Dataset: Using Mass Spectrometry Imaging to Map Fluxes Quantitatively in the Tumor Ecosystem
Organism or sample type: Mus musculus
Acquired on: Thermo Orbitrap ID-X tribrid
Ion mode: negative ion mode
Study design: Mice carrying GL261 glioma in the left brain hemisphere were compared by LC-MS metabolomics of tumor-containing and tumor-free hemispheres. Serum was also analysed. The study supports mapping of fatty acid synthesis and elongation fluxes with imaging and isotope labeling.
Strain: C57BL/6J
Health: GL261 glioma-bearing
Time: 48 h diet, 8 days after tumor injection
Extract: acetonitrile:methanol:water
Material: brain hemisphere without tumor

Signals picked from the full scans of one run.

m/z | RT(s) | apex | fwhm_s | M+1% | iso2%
166.957 | 854 | 3.9e3 | 38 | - | -
234.932 | 854 | 2.0e3 | 102 | - | -
100.040 | 854 | 1.9e3 | 20 | - | -
99.926 | 856 | 2.4e3 | 28 | - | -
549.849 | 858 | 2.1e3 | 28 | - | -
129.056 | 858 | 1.8e3 | 30 | - | -
143.035 | 858 | 1.8e3 | 48 | - | -
91.030 | 858 | 1.7e3 | 8 | - | -
83.025 | 860 | 6.7e3 | 20 | - | -
93.019 | 860 | 6.0e3 | 26 | - | -
134.047 | 860 | 4.9e3 | 18 | - | -
80.965 | 860 | 3.1e3 | 30 | - | -
130.087 | 860 | 3.0e3 | 18 | - | -
154.947 | 860 | 2.7e3 | 28 | - | -
118.009 | 860 | 2.7e3 | 38 | - | -
82.030 | 860 | 2.2e3 | 38 | - | -
149.047 | 860 | 1.6e3 | 42 | - | -
173.496 | 862 | 5.2e3 | 44 | - | -
98.025 | 862 | 5.2e3 | 18 | - | -
216.922 | 862 | 2.7e3 | 22 | - | -
97.041 | 862 | 2.0e3 | 26 | - | -
94.993 | 864 | 2.7e4 | 34 | - | -
105.936 | 864 | 5.9e3 | 34 | - | -
94.990 | 864 | 5.4e3 | 62 | - | -
121.029 | 864 | 3.5e3 | 64 | - | -
571.832 | 864 | 1.8e3 | 50 | - | -
93.009 | 864 | 1.6e3 | 14 | - | -
94.980 | 866 | 1.9e4 | 8 | - | -
133.014 | 866 | 6.6e3 | 22 | - | -
124.040 | 866 | 3.3e3 | 26 | - | -
120.972 | 866 | 2.6e3 | 14 | - | -
494.844 | 866 | 2.3e3 | 26 | - | -
77.970 | 866 | 1.9e3 | 12 | - | -
86.025 | 866 | 1.7e3 | 60 | - | -
130.051 | 866 | 1.6e3 | 18 | - | -
95.980 | 868 | 7.5e3 | 10 | - | -
162.982 | 868 | 2.0e3 | 22 | - | -
191.020 | 870 | 1.7e4 | 44 | - | -
123.902 | 870 | 7.2e3 | 28 | - | -
75.009 | 870 | 3.1e3 | 18 | - | -
120.972 | 870 | 2.6e3 | 10 | - | -
87.045 | 870 | 1.9e3 | 38 | - | -
172.970 | 870 | 1.8e3 | 36 | - | -
234.936 | 872 | 3.1e4 | 123 | - | -
374.879 | 872 | 1.3e4 | 119 | - | -
214.937 | 872 | 7.3e3 | 129 | - | -
138.935 | 872 | 3.7e3 | 93 | - | -
216.922 | 872 | 3.1e3 | 22 | - | -
418.843 | 872 | 2.6e3 | 109 | - | -
560.841 | 872 | 2.2e3 | 28 | - | -
410.849 | 872 | 2.0e3 | 26 | - | -
746.812 | 872 | 1.9e3 | 30 | - | -
171.139 | 872 | 1.6e3 | 92 | - | -
173.494 | 874 | 4.9e3 | 22 | - | -
90.028 | 874 | 3.7e3 | 62 | - | -
88.988 | 874 | 2.3e3 | 22 | - | -
94.993 | 876 | 2.8e4 | 12 | - | -
98.025 | 876 | 5.8e3 | 22 | - | -
83.025 | 876 | 5.6e3 | 16 | - | -
74.991 | 876 | 2.5e3 | 54 | - | -
179.056 | 876 | 2.2e3 | 18 | - | -
115.040 | 876 | 2.1e3 | 14 | - | -
96.009 | 876 | 1.9e3 | 20 | - | -
100.040 | 876 | 1.6e3 | 18 | - | -
166.054 | 878 | 7.4e3 | 22 | - | -
87.009 | 878 | 7.1e3 | 58 | - | -
91.040 | 878 | 5.1e3 | 18 | - | -
158.950 | 878 | 5.0e3 | 101 | - | -
572.824 | 878 | 3.3e3 | 85 | - | -
116.035 | 878 | 2.7e3 | 22 | - | -
116.072 | 878 | 2.2e3 | 52 | - | -
171.103 | 878 | 2.0e3 | 76 | - | -
113.036 | 878 | 1.7e3 | 52 | - | -
160.949 | 880 | 6.4e3 | 28 | - | -
117.929 | 880 | 4.7e3 | 8 | - | -
178.051 | 880 | 4.0e3 | 105 | - | -
195.906 | 880 | 3.7e3 | 8 | - | -
351.310 | 880 | 2.6e3 | 16 | - | -
85.030 | 882 | 4.3e3 | 32 | - | -
550.844 | 882 | 3.1e3 | 103 | - | -
74.025 | 882 | 2.8e3 | 30 | - | -
125.024 | 882 | 1.6e3 | 82 | - | -
129.056 | 884 | 2.1e3 | 26 | - | -
94.980 | 886 | 2.7e4 | 14 | - | -
166.054 | 888 | 7.1e3 | 20 | - | -
195.906 | 888 | 4.6e3 | 8 | - | -
117.929 | 888 | 4.6e3 | 8 | - | -
160.949 | 888 | 3.4e3 | 63 | - | -
245.879 | 888 | 3.3e3 | 10 | - | -
124.040 | 888 | 3.2e3 | 40 | - | -
154.947 | 888 | 3.2e3 | 20 | - | -
115.040 | 888 | 2.3e3 | 22 | - | -
114.935 | 888 | 2.2e3 | 14 | - | -
144.975 | 890 | 6.0e3 | 14 | - | -
134.047 | 890 | 5.6e3 | 20 | - | -
96.977 | 890 | 5.3e3 | 46 | - | -
157.949 | 890 | 3.8e3 | 56 | - | -
154.960 | 890 | 3.5e3 | 48 | - | -
80.965 | 890 | 3.2e3 | 16 | - | -
82.030 | 890 | 2.1e3 | 14 | - | -
